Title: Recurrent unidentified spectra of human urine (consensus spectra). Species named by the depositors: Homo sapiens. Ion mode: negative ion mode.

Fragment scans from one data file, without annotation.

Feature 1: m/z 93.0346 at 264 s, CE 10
93.0345 1.00

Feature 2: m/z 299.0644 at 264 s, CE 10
299.0636 1.00; 167.0210 0.12

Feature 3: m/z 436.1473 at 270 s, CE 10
436.1461 1.00; 355.0884 0.02; 193.0349 0.01; 96.9594 0.01

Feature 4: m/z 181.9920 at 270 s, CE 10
182.0537 0.01; 181.9918 1.00

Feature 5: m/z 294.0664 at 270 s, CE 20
294.0655 1.00; 226.0916 0.01; 214.0802 0.01

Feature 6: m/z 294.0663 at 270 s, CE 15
294.0655 1.00; 226.0915 0.01

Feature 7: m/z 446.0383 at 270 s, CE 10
446.0375 1.00; 326.0881 0.01; 96.9594 0.15

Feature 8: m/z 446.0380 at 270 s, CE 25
326.0877 0.06; 113.0234 0.07; 96.9591 1.00

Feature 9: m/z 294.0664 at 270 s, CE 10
294.0655 1.00; 226.0917 0.01

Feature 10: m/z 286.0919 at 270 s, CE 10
286.0912 0.99; 240.0855 0.11; 218.1035 1.00

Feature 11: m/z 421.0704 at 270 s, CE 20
172.9914 1.00

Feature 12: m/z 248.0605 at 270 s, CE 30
220.0153 0.67; 169.0505 0.05; 135.0311 0.28; 119.0171 0.22; 58.9959 1.00
